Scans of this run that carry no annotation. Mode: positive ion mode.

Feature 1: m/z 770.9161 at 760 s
99.0329 <35>
124.0662 <32>
133.0709 <270>
149.0790 <302>
150.0827 <35>
155.0807 <65>
163.0932 <33>
166.0705 <33>
177.0919 <222>
199.1016 <44>
221.1121 <65>
247.0685 <34>
249.0837 <154>
293.1052 <149>
294.1078 <36>
513.3361 <128>
514.3367 <62>
543.7555 <34>
557.3574 <181>
558.3613 <82>
758.9217 <86>
759.4250 <81>
759.9227 <48>
767.4381 <999>
767.9400 <923>
768.4407 <879>
768.9407 <286>
770.9174 <97>

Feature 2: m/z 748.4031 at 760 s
102.0560 <23>
124.0655 <22>
131.0543 <28>
133.0710 <190>
149.0789 <217>
150.0824 <23>
155.0811 <58>
166.0697 <22>
175.0770 <24>
177.0921 <127>
199.1014 <24>
221.1121 <48>
247.0677 <22>
249.0842 <86>
293.1063 <94>
294.1090 <29>
513.3361 <98>
514.3417 <36>
521.7435 <42>
557.3584 <89>
558.3597 <47>
736.9109 <73>
737.4126 <104>
737.9150 <60>
745.4268 <777>
745.9290 <999>
746.4289 <533>
748.4045 <119>

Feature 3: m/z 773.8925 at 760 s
133.0699 <28>
144.0599 <52>
149.0796 <41>
166.0706 <60>
177.0918 <26>
249.0820 <47>
293.1047 <26>
513.3359 <24>
557.3535 <38>
761.8967 <23>
769.9125 <181>
770.4185 <297>
770.9162 <173>
771.4158 <120>
771.9210 <38>
772.3914 <999>
773.8957 <133>

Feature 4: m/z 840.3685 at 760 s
133.0706 <43>
144.0599 <50>
149.0790 <64>
166.0728 <80>
177.0911 <39>
249.0801 <33>
513.3353 <39>
557.3497 <53>
772.3909 <349>
772.8880 <414>
773.3920 <197>
773.8890 <105>
774.3905 <56>
835.9482 <176>
836.4481 <150>
836.8419 <45>
836.9456 <99>
837.4476 <156>
838.4229 <999>
838.5822 <39>

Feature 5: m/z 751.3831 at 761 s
133.0693 <51>
134.0743 <42>
144.0596 <185>
149.0792 <119>
166.0710 <178>
167.0721 <39>
177.0873 <68>
188.0806 <69>
193.1023 <38>
221.1139 <69>
249.0833 <94>
293.1057 <105>
412.2325 <37>
513.3332 <97>
514.3346 <38>
557.3565 <74>
558.3622 <41>
738.9196 <57>
739.3854 <86>
739.8951 <43>
740.3953 <42>
746.9305 <43>
747.4350 <121>
747.9056 <808>
748.4064 <750>
748.9031 <686>
749.4061 <241>
751.3815 <999>

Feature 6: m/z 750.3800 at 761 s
99.0328 <10>
133.0710 <32>
144.0606 <27>
146.0478 <10>
149.0790 <68>
150.0823 <12>
163.0916 <12>
166.0701 <25>
177.0918 <28>
178.0967 <11>
188.0782 <11>
221.1107 <11>
249.0836 <33>
293.1073 <40>
513.3363 <17>
514.3368 <17>
557.3568 <29>
558.3588 <17>
737.9155 <18>
738.4172 <15>
739.8855 <12>
745.9249 <18>
746.4280 <169>
746.9287 <106>
747.4271 <26>
747.9038 <211>
748.4044 <169>
750.3817 <999>

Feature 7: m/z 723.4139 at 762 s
99.0331 <46>
102.0538 <23>
113.0472 <33>
133.0709 <194>
145.0327 <27>
146.0762 <29>
149.0796 <251>
150.0828 <29>
155.0813 <39>
163.0923 <28>
175.0772 <41>
177.0914 <107>
199.1033 <23>
221.1128 <63>
247.0687 <39>
249.0844 <109>
279.0904 <23>
293.1042 <171>
294.1072 <33>
499.7333 <36>
513.3359 <114>
514.3384 <24>
557.3583 <82>
558.3593 <40>
714.8987 <122>
715.4037 <98>
715.9052 <50>
723.4162 <999>

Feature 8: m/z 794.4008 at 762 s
133.0702 <54>
144.0607 <41>
149.0789 <68>
166.0722 <16>
177.0923 <39>
178.0940 <22>
188.0807 <19>
189.0863 <18>
221.1132 <21>
249.0810 <55>
293.1039 <36>
513.3350 <36>
514.3371 <16>
515.3383 <18>
557.3602 <50>
558.3574 <17>
728.3711 <48>
728.8720 <59>
729.3709 <20>
750.8887 <27>
782.4284 <16>
789.9454 <84>
790.4520 <165>
790.9524 <118>
791.4510 <61>
791.9223 <184>
792.4268 <200>
794.4031 <999>

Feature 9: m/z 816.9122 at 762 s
133.0706 <43>
144.0610 <21>
149.0794 <52>
163.0917 <19>
166.0699 <34>
177.0911 <29>
188.0828 <17>
247.0692 <20>
293.1039 <26>
513.3327 <31>
557.3497 <22>
558.3577 <19>
750.3781 <225>
750.8841 <201>
751.3792 <99>
751.8699 <46>
752.3974 <19>
772.3851 <15>
803.9344 <28>
805.4419 <18>
811.9644 <23>
812.4650 <77>
812.9555 <44>
813.4623 <58>
813.9355 <180>
814.4380 <223>
814.9343 <80>
816.9133 <999>

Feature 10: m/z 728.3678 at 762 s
113.0480 <18>
133.0709 <42>
134.0731 <12>
144.0595 <34>
149.0778 <48>
150.0803 <20>
163.0950 <17>
166.0700 <27>
177.0907 <31>
188.0806 <15>
247.0654 <12>
249.0818 <45>
293.1046 <40>
294.1104 <13>
513.3389 <24>
514.3404 <22>
557.3606 <17>
558.3609 <20>
715.9050 <30>
717.3854 <19>
717.8858 <16>
723.9137 <18>
724.4172 <137>
724.9157 <69>
725.4198 <35>
725.8929 <149>
726.3928 <178>
728.3694 <999>

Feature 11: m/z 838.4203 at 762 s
133.0716 <108>
144.0558 <59>
149.0788 <52>
150.0834 <32>
166.0643 <45>
177.0918 <83>
188.0821 <70>
191.0816 <38>
221.1172 <33>
293.1008 <49>
294.1067 <33>
557.3535 <44>
558.3574 <82>
559.3637 <36>
728.3736 <32>
750.4055 <29>
750.8842 <29>
772.3917 <340>
772.8913 <350>
773.4019 <106>
773.8983 <65>
833.9641 <111>
834.4724 <111>
834.9731 <122>
835.4807 <62>
835.9504 <150>
836.4465 <271>
838.4235 <999>

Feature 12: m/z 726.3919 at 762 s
99.0324 <27>
113.0468 <27>
133.0701 <120>
144.0592 <20>
149.0786 <179>
150.0827 <34>
155.0804 <39>
163.0920 <32>
177.0917 <118>
199.1000 <23>
221.1115 <42>
247.0673 <27>
249.0835 <87>
250.0879 <21>
293.1044 <87>
499.7337 <27>
513.3372 <91>
514.3405 <48>
557.3569 <96>
558.3596 <37>
714.8990 <74>
715.4041 <70>
715.9009 <48>
723.4144 <548>
723.9169 <999>
724.4175 <351>
726.3932 <133>

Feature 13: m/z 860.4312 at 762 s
133.0705 <90>
144.0624 <52>
149.0812 <82>
166.0723 <53>
177.0910 <69>
203.1066 <63>
293.1031 <72>
294.1066 <49>
513.3364 <40>
514.3445 <48>
557.3582 <82>
558.3628 <94>
722.4793 <37>
728.3699 <148>
728.8715 <121>
729.3712 <56>
794.3997 <254>
794.8948 <243>
795.3978 <129>
795.9135 <56>
855.9738 <128>
856.4838 <148>
856.9822 <107>
857.4997 <54>
857.9551 <189>
858.4528 <159>
860.4334 <999>

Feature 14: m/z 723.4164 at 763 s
99.0333 <36>
124.0664 <31>
131.0552 <29>
133.0714 <221>
144.0600 <27>
145.0335 <26>
146.0771 <25>
149.0798 <289>
150.0822 <31>
155.0812 <68>
163.0929 <30>
166.0722 <27>
177.0922 <183>
199.1022 <27>
221.1135 <61>
247.0690 <25>
249.0843 <162>
293.1061 <160>
294.1109 <29>
499.7351 <30>
513.3365 <92>
514.3424 <40>
557.3599 <105>
558.3643 <44>
714.9009 <103>
715.4051 <92>
715.9054 <42>
723.4180 <999>

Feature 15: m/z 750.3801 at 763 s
99.0324 <19>
133.0715 <51>
144.0591 <34>
149.0789 <74>
150.0809 <24>
163.0924 <18>
166.0706 <27>
177.0920 <45>
188.0810 <14>
249.0840 <40>
250.0850 <17>
293.1049 <33>
294.1055 <16>
513.3406 <21>
514.3400 <25>
557.3610 <27>
558.3625 <21>
737.9191 <18>
738.4226 <16>
738.9150 <16>
739.3906 <20>
745.9241 <22>
746.4276 <215>
746.9275 <175>
747.4361 <62>
747.9029 <337>
748.4047 <290>
750.3817 <999>

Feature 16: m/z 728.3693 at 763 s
133.0712 <41>
144.0607 <33>
149.0789 <80>
150.0821 <24>
166.0718 <34>
177.0911 <45>
188.0799 <24>
221.1118 <29>
249.0831 <46>
293.1049 <55>
294.1057 <18>
502.2117 <17>
513.3343 <44>
514.3365 <29>
557.3601 <32>
558.3610 <27>
559.3652 <16>
715.9038 <43>
716.4019 <22>
717.3713 <28>
717.8828 <31>
723.9159 <41>
724.4173 <195>
724.9202 <184>
725.4193 <44>
725.8917 <199>
726.3945 <214>
728.3703 <999>

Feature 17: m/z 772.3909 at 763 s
133.0719 <77>
144.0604 <60>
145.0345 <35>
149.0793 <81>
150.0803 <27>
166.0708 <44>
177.0912 <70>
221.1141 <27>
249.0845 <79>
250.0891 <34>
293.1050 <75>
294.1071 <33>
513.3306 <62>
514.3378 <40>
557.3528 <35>
558.3640 <45>
559.3564 <23>
706.3553 <39>
759.9204 <42>
760.4230 <22>
761.4012 <26>
767.9409 <46>
768.4390 <244>
768.9399 <175>
769.4392 <65>
769.9139 <323>
770.4138 <297>
772.3910 <999>

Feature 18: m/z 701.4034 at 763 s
99.0329 <31>
102.0556 <19>
124.0657 <27>
131.0554 <22>
133.0704 <233>
146.0769 <21>
149.0786 <194>
155.0813 <44>
163.0917 <28>
175.0762 <36>
177.0917 <122>
199.0997 <29>
221.1108 <20>
249.0843 <134>
250.0869 <20>
264.2384 <22>
293.1055 <108>
294.1095 <22>
477.7259 <33>
513.3388 <92>
514.3412 <35>
557.3571 <81>
558.3604 <36>
692.8914 <121>
693.3935 <119>
693.8953 <55>
694.3947 <20>
701.4037 <999>

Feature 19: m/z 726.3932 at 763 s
99.0328 <28>
133.0711 <250>
149.0793 <241>
150.0819 <31>
155.0806 <42>
163.0926 <31>
175.0776 <31>
177.0916 <139>
221.1127 <38>
247.0688 <25>
249.0844 <96>
250.0874 <26>
293.1059 <137>
294.1082 <28>
499.7340 <31>
500.2363 <25>
513.3371 <88>
514.3406 <43>
557.3574 <99>
558.3602 <48>
714.8995 <115>
715.4027 <119>
715.9044 <54>
716.4062 <29>
723.4163 <791>
723.9185 <999>
724.4182 <480>
726.3939 <132>

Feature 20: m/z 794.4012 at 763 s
133.0701 <125>
144.0604 <79>
149.0798 <117>
150.0809 <51>
155.0825 <34>
165.0737 <44>
166.0715 <35>
177.0944 <44>
188.0823 <65>
221.1129 <64>
249.0851 <66>
250.0885 <42>
293.1031 <50>
513.3318 <69>
514.3369 <80>
557.3569 <49>
558.3661 <51>
728.3689 <255>
728.8698 <167>
729.3735 <155>
781.9412 <46>
789.9514 <81>
790.4528 <329>
790.9454 <255>
791.4444 <159>
791.9261 <371>
792.4238 <301>
794.4023 <999>

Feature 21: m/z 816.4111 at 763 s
102.0579 <50>
133.0706 <167>
144.0598 <59>
146.0773 <48>
149.0775 <107>
150.0840 <79>
166.0690 <54>
177.0910 <113>
178.0929 <41>
232.0999 <44>
249.0838 <66>
293.1051 <48>
294.1083 <65>
513.3358 <103>
557.3557 <75>
558.3621 <64>
729.3753 <46>
750.3777 <253>
750.8776 <149>
751.3858 <104>
803.9452 <45>
811.9468 <101>
812.4588 <229>
812.9633 <242>
813.4627 <107>
813.9352 <307>
814.4384 <284>
816.4103 <999>

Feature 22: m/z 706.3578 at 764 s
99.0314 <22>
133.0706 <99>
144.0572 <74>
149.0789 <121>
150.0792 <38>
165.0714 <26>
166.0708 <45>
177.0944 <76>
221.1107 <27>
249.0862 <50>
293.1062 <80>
294.1107 <37>
414.2507 <34>
480.2006 <35>
513.3332 <59>
557.3598 <36>
558.3616 <29>
693.8951 <52>
694.3943 <45>
695.3671 <54>
695.8733 <45>
699.2970 <28>
702.4067 <250>
702.9083 <191>
703.4062 <84>
703.8819 <471>
704.3854 <357>
706.3583 <999>

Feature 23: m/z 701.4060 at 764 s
99.0331 <47>
102.0555 <27>
113.0471 <32>
124.0663 <49>
131.0564 <28>
133.0712 <256>
146.0766 <30>
149.0797 <310>
150.0819 <35>
155.0808 <88>
163.0923 <33>
177.0926 <180>
199.1018 <29>
221.1136 <51>
247.0685 <39>
249.0845 <178>
250.0879 <31>
293.1059 <185>
477.7223 <44>
513.3365 <93>
514.3406 <38>
557.3583 <102>
558.3597 <45>
692.8925 <163>
693.3941 <129>
693.8931 <62>
694.3950 <26>
701.4074 <999>

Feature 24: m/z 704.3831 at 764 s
99.0336 <28>
124.0663 <26>
131.0547 <26>
133.0708 <189>
149.0796 <234>
150.0831 <35>
155.0807 <32>
163.0923 <32>
177.0920 <143>
221.1108 <50>
247.0689 <26>
249.0847 <139>
293.1055 <155>
294.1084 <32>
477.7250 <54>
478.2255 <35>
513.3362 <89>
514.3383 <42>
557.3574 <95>
558.3599 <43>
692.8900 <116>
693.3933 <156>
693.8936 <74>
694.3941 <28>
701.4062 <830>
701.9081 <999>
702.4086 <494>
704.3836 <122>

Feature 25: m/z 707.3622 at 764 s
133.0694 <62>
144.0604 <154>
145.0333 <64>
149.0786 <404>
150.0831 <57>
166.0699 <87>
177.0927 <123>
216.0738 <55>
221.1114 <55>
249.0850 <122>
293.1068 <110>
414.2506 <158>
414.3180 <50>
415.2556 <75>
480.2095 <73>
513.3378 <86>
514.3294 <78>
557.3482 <87>
558.3568 <62>
695.3724 <88>
695.8619 <132>
696.3750 <107>
703.4082 <79>
703.8812 <662>
704.3820 <729>
704.8826 <533>
705.3851 <163>
707.3626 <999>

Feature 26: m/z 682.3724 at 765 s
99.0318 <65>
102.0555 <47>
124.0653 <58>
133.0708 <324>
149.0795 <287>
150.0815 <53>
155.0816 <82>
177.0922 <173>
221.1134 <51>
247.0698 <40>
249.0851 <179>
250.0872 <49>
293.1052 <161>
294.1079 <46>
455.7113 <81>
456.2142 <47>
513.3359 <144>
514.3389 <61>
557.3576 <120>
558.3645 <60>
670.8803 <279>
671.3812 <231>
671.8824 <138>
672.3856 <45>
679.3939 <999>
679.8953 <935>
680.3956 <542>
682.3712 <131>

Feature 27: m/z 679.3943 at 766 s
99.0331 <39>
102.0560 <35>
124.0653 <49>
131.0559 <29>
133.0713 <263>
145.0335 <28>
146.0764 <36>
149.0797 <261>
150.0822 <30>
155.0802 <64>
163.0929 <33>
175.0777 <25>
177.0918 <182>
221.1123 <46>
247.0695 <28>
249.0845 <157>
250.0871 <31>
293.1063 <155>
294.1085 <26>
455.7133 <62>
513.3360 <93>
514.3403 <41>
557.3577 <78>
558.3609 <45>
670.8815 <203>
671.3824 <156>
671.8815 <83>
679.3959 <999>

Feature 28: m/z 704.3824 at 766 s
99.0329 <42>
124.0657 <23>
133.0711 <231>
149.0796 <259>
150.0827 <39>
155.0811 <50>
163.0926 <36>
175.0764 <34>
177.0918 <180>
221.1117 <48>
247.0672 <27>
249.0839 <121>
293.1056 <136>
294.1095 <28>
477.7240 <61>
478.2233 <25>
513.3364 <101>
514.3380 <56>
557.3575 <93>
558.3590 <38>
692.8911 <179>
693.3926 <173>
693.8946 <62>
694.3916 <36>
701.4055 <823>
701.9075 <999>
702.4081 <481>
704.3845 <146>

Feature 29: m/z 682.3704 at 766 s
124.0662 <30>
133.0708 <205>
149.0793 <312>
150.0823 <32>
155.0807 <38>
163.0927 <36>
175.0764 <30>
177.0916 <140>
221.1116 <42>
247.0674 <30>
249.0837 <143>
250.0872 <28>
293.1058 <148>
294.1079 <35>
455.7150 <60>
456.2142 <54>
513.3366 <103>
514.3381 <48>
557.3571 <75>
558.3560 <41>
670.8820 <189>
671.3824 <166>
671.8830 <103>
672.3835 <35>
679.3942 <860>
679.8962 <999>
680.3967 <464>
682.3718 <146>

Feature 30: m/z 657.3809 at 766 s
99.0338 <69>
113.0480 <54>
124.0643 <54>
131.0534 <57>
133.0699 <191>
145.0329 <62>
146.0757 <64>
149.0794 <326>
155.0803 <79>
175.0778 <54>
177.0909 <132>
221.1167 <52>
247.0683 <62>
249.0840 <165>
250.0901 <51>
293.1044 <221>
323.6502 <47>
433.7001 <152>
434.2026 <78>
513.3337 <142>
514.3419 <49>
557.3612 <94>
648.8682 <251>
649.3689 <221>
649.8685 <192>
650.3816 <61>
651.8394 <51>
657.3820 <999>

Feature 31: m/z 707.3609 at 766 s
99.0346 <62>
133.0691 <114>
144.0605 <123>
149.0794 <235>
150.0822 <46>
165.0688 <45>
166.0701 <128>
177.0951 <50>
188.0827 <124>
221.1089 <70>
249.0822 <151>
293.1014 <117>
294.1075 <78>
414.2517 <179>
415.2548 <53>
513.3307 <91>
514.3359 <67>
557.3482 <65>
558.3564 <63>
695.3727 <50>
695.8707 <118>
696.3622 <61>
703.4102 <102>
703.8823 <625>
704.3824 <999>
704.8851 <608>
705.3833 <207>
707.3624 <612>

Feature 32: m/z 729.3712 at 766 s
133.0712 <146>
144.0612 <200>
149.0796 <234>
166.0736 <122>
177.0917 <182>
185.1082 <63>
247.0685 <85>
249.0863 <107>
273.0849 <67>
293.1059 <193>
339.2269 <110>
414.2532 <499>
415.2563 <171>
432.2609 <64>
502.2209 <89>
513.3354 <107>
557.3498 <78>
558.3592 <63>
714.4908 <81>
717.3800 <84>
718.3810 <79>
718.8798 <79>
725.4233 <119>
725.8935 <999>
726.3900 <876>
726.8955 <803>
727.3956 <369>
729.3741 <729>

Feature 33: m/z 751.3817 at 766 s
133.0712 <179>
144.0595 <240>
149.0803 <235>
150.0812 <62>
166.0724 <102>
177.0904 <81>
188.0816 <153>
210.0884 <68>
221.0894 <127>
247.0711 <79>
249.0838 <141>
293.1040 <115>
513.3347 <164>
557.3514 <141>
558.3697 <123>
684.3460 <227>
684.8376 <70>
685.3466 <174>
685.8528 <79>
701.3129 <127>
739.3874 <69>
746.9274 <61>
747.4343 <162>
747.8980 <999>
748.4044 <843>
748.9045 <680>
749.4070 <252>
751.3823 <436>

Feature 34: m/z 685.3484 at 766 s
133.0697 <75>
144.0598 <143>
149.0793 <250>
150.0826 <63>
166.0705 <106>
177.0907 <132>
188.0816 <109>
210.0924 <111>
249.0840 <227>
250.0887 <60>
293.1054 <153>
355.2209 <65>
414.2533 <62>
458.1895 <62>
513.3390 <98>
514.3325 <66>
557.3520 <106>
613.2805 <54>
655.2730 <64>
673.3611 <145>
673.8575 <166>
674.3546 <74>
681.3943 <65>
681.8681 <692>
682.3698 <999>
682.8724 <507>
683.3755 <183>
685.3474 <453>

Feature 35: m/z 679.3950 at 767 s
99.0329 <52>
102.0554 <46>
124.0662 <42>
133.0714 <280>
145.0326 <33>
146.0771 <36>
149.0799 <371>
150.0824 <35>
155.0809 <79>
163.0931 <36>
175.0774 <33>
177.0920 <178>
221.1119 <55>
247.0692 <52>
249.0844 <228>
250.0865 <38>
293.1061 <219>
294.1082 <37>
455.7120 <104>
456.2141 <38>
513.3356 <121>
514.3363 <39>
557.3580 <100>
558.3604 <43>
670.8805 <318>
671.3831 <198>
671.8825 <88>
679.3956 <999>

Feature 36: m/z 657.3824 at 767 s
99.0324 <40>
124.0654 <31>
131.0545 <27>
133.0708 <192>
145.0327 <27>
149.0793 <229>
150.0821 <39>
155.0805 <49>
163.0923 <28>
177.0915 <100>
221.1111 <34>
247.0713 <34>
249.0841 <182>
250.0867 <26>
293.1054 <128>
294.1078 <28>
433.7022 <74>
434.2035 <28>
513.3360 <118>
514.3392 <57>
515.7333 <27>
557.3580 <64>
558.3568 <29>
648.8700 <287>
649.3710 <212>
649.8698 <80>
650.3760 <32>
657.3830 <999>

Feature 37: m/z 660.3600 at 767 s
99.0329 <44>
102.0548 <53>
133.0714 <225>
149.0798 <316>
150.0813 <48>
155.0821 <63>
163.0931 <51>
175.0751 <36>
177.0911 <150>
221.1097 <42>
249.0842 <176>
293.1055 <151>
294.1089 <46>
433.6997 <89>
434.2032 <63>
513.3358 <147>
514.3380 <87>
515.7359 <36>
557.3590 <77>
558.3583 <35>
648.8696 <321>
649.3695 <206>
649.8736 <126>
650.3766 <55>
657.3834 <999>
657.8835 <786>
658.3839 <396>
660.3636 <141>

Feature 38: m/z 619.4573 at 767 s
146.0472 <42>
297.2500 <62>
298.2419 <46>
323.2207 <127>
619.4557 <999>

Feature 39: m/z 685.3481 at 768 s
99.0324 <74>
133.0705 <70>
144.0593 <95>
149.0775 <265>
163.0941 <53>
166.0701 <113>
177.0920 <71>
210.0913 <75>
232.1084 <63>
249.0864 <105>
254.1137 <62>
276.1187 <53>
293.1035 <166>
458.1889 <100>
513.3334 <164>
514.3435 <81>
557.3578 <81>
657.2921 <53>
673.3649 <154>
673.8535 <113>
674.3566 <94>
674.8542 <97>
681.3910 <74>
681.8716 <703>
682.3708 <999>
682.8721 <523>
683.3740 <195>
685.3500 <297>

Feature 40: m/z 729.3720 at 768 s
133.0706 <106>
144.0597 <85>
149.0797 <134>
150.0815 <57>
158.0627 <128>
163.0934 <65>
166.0730 <116>
188.0822 <61>
215.1548 <53>
249.0864 <60>
266.1439 <55>
339.2320 <88>
414.2543 <999>
415.2519 <292>
432.2634 <83>
513.3364 <80>
514.3483 <64>
557.3556 <85>
662.3365 <122>
696.4707 <104>
697.4698 <66>
718.3773 <90>
725.4206 <55>
725.8887 <370>
726.3944 <479>
726.8964 <495>
727.3916 <123>
729.3674 <240>

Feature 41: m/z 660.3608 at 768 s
99.0328 <60>
102.0556 <46>
124.0658 <50>
133.0714 <345>
145.0332 <44>
149.0800 <385>
150.0826 <47>
155.0819 <75>
163.0926 <44>
177.0916 <198>
249.0849 <199>
250.0885 <46>
293.1060 <192>
294.1090 <45>
433.7015 <95>
434.2043 <49>
513.3354 <125>
514.3395 <53>
557.3573 <101>
558.3589 <40>
648.8711 <268>
649.3710 <243>
649.8723 <123>
650.3739 <53>
657.3849 <999>
657.8848 <663>
658.3868 <363>
660.3610 <167>

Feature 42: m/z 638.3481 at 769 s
99.0318 <58>
124.0677 <65>
133.0709 <270>
146.0481 <70>
149.0785 <515>
165.0719 <62>
177.0908 <228>
221.1088 <66>
247.0658 <59>
249.0843 <288>
250.0875 <67>
293.1046 <220>
294.1095 <62>
411.6914 <211>
412.1936 <93>
493.7290 <111>
494.2272 <60>
513.3333 <230>
514.3380 <73>
557.3565 <144>
626.8592 <374>
627.3616 <330>
627.8607 <213>
629.3317 <57>
635.3719 <999>
635.8719 <576>
636.3728 <414>
638.3471 <143>

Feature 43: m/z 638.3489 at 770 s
99.0332 <126>
124.0655 <86>
133.0708 <409>
145.0342 <77>
149.0802 <800>
150.0823 <83>
155.0812 <132>
163.0931 <75>
177.0918 <219>
249.0846 <331>
293.1055 <325>
294.1080 <89>
411.6918 <167>
412.1922 <71>
493.7232 <92>
494.2280 <72>
513.3362 <208>
514.3393 <98>
557.3605 <110>
626.8592 <469>
627.3610 <367>
627.8613 <260>
628.3605 <83>
629.8337 <71>
635.3722 <999>
635.8743 <652>
636.3742 <509>
638.3502 <155>

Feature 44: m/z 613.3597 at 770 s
133.0712 <128>
146.0467 <149>
149.0784 <289>
149.1174 <80>
153.1113 <93>
177.0929 <86>
199.1446 <108>
247.2159 <113>
249.0834 <166>
265.2227 <347>
283.2304 <715>
284.2332 <122>
293.1067 <162>
297.2455 <999>
298.2468 <215>
388.6677 <85>
389.6848 <117>
390.1963 <95>
471.7203 <135>
513.3384 <137>
514.3414 <79>
557.3551 <91>
579.4717 <215>
597.4785 <94>
604.8464 <375>
605.3479 <222>
605.8564 <87>
613.3618 <505>

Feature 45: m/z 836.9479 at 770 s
99.0322 <74>
113.0462 <51>
133.0701 <237>
144.0622 <59>
146.0431 <55>
146.0793 <58>
149.0793 <235>
155.0818 <75>
166.0755 <89>
175.0764 <85>
177.0916 <214>
188.0826 <61>
199.1014 <73>
221.1124 <155>
247.0690 <50>
249.0831 <109>
250.0868 <54>
273.0828 <49>
293.1028 <129>
513.3347 <155>
514.3343 <82>
557.3525 <167>
558.3608 <118>
833.4668 <999>
833.9704 <946>
834.4695 <600>
834.9696 <222>
836.9551 <80>

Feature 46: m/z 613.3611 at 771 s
99.0329 <210>
102.0551 <130>
133.0712 <612>
144.0600 <116>
146.0488 <306>
149.0788 <866>
175.0759 <135>
177.0918 <275>
221.1106 <121>
247.0689 <133>
247.2150 <134>
249.0843 <617>
265.2237 <317>
283.2315 <473>
293.1057 <491>
297.2457 <708>
298.2484 <165>
372.1579 <162>
389.6819 <286>
471.7127 <243>
472.2134 <127>
513.3362 <408>
557.3575 <247>
597.4752 <195>
604.8511 <889>
605.3474 <626>
605.8503 <240>
613.3593 <999>

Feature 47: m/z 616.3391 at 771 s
133.0702 <348>
146.0483 <183>
149.0785 <597>
177.0912 <222>
233.0727 <164>
247.2148 <249>
249.0842 <463>
265.2218 <433>
283.2308 <724>
284.2320 <232>
293.1043 <351>
297.2457 <999>
323.2189 <208>
389.6813 <255>
471.7133 <257>
513.3367 <369>
514.3395 <161>
557.3547 <242>
579.4670 <216>
597.4788 <260>
604.8492 <472>
605.3481 <458>
605.8509 <548>
607.8221 <172>
613.3600 <949>
613.8618 <616>
614.3647 <531>
616.3369 <271>

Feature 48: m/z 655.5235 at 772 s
99.0331 <196>
102.0554 <150>
133.0705 <367>
145.0326 <129>
146.0468 <171>
149.0789 <999>
163.0913 <85>
165.0721 <112>
177.0917 <177>
221.1100 <174>
243.1247 <87>
249.0831 <353>
265.1338 <84>
293.1051 <570>
345.6608 <99>
432.6937 <102>
433.7046 <460>
434.2040 <214>
513.3368 <680>
514.3377 <298>
515.7344 <108>
516.2459 <86>
557.3572 <218>
558.3610 <81>
615.2962 <107>
648.8688 <881>
649.3740 <539>
649.8762 <197>

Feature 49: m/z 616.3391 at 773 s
102.0547 <138>
133.0708 <377>
146.0466 <282>
149.0798 <640>
153.1107 <158>
177.0914 <331>
247.2129 <195>
249.0842 <448>
265.2211 <349>
283.2296 <324>
284.2345 <140>
293.1038 <546>
297.2442 <999>
298.2493 <178>
323.2191 <180>
389.6805 <239>
390.1815 <216>
471.7103 <216>
513.3350 <358>
514.3348 <140>
579.4678 <136>
604.8484 <502>
605.3522 <405>
605.8514 <350>
613.3606 <596>
613.8619 <563>
614.3627 <499>
616.3365 <167>

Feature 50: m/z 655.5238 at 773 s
99.0329 <132>
102.0555 <166>
133.0704 <371>
145.0327 <92>
146.0507 <96>
149.0790 <999>
150.0816 <129>
163.0903 <81>
165.0734 <99>
175.0772 <76>
177.0907 <227>
221.0920 <82>
243.1217 <103>
249.0842 <223>
293.1047 <410>
389.6838 <80>
416.1808 <91>
432.6954 <79>
433.7022 <350>
434.2061 <150>
513.3376 <513>
514.3383 <209>
515.7357 <91>
557.3590 <242>
648.8701 <581>
649.3727 <451>
649.8664 <170>
650.3210 <87>

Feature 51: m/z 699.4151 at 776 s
99.0331 <179>
102.0555 <155>
133.0701 <583>
146.0472 <157>
146.0765 <111>
149.0785 <999>
150.0833 <150>
155.0800 <95>
163.0923 <127>
165.0707 <97>
177.0915 <233>
221.1072 <84>
247.0664 <132>
249.0831 <407>
252.1381 <82>
279.0910 <90>
293.1047 <334>
296.1614 <94>
339.6801 <95>
477.7229 <386>
478.2247 <240>
513.3366 <517>
514.3404 <233>
557.3562 <320>
558.3600 <134>
692.8879 <877>
693.3902 <418>
693.8923 <322>

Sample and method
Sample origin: Homo sapiens
Mass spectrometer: maXis
Study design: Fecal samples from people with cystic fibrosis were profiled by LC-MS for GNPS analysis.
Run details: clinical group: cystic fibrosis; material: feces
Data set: CF Fecal study
MassIVE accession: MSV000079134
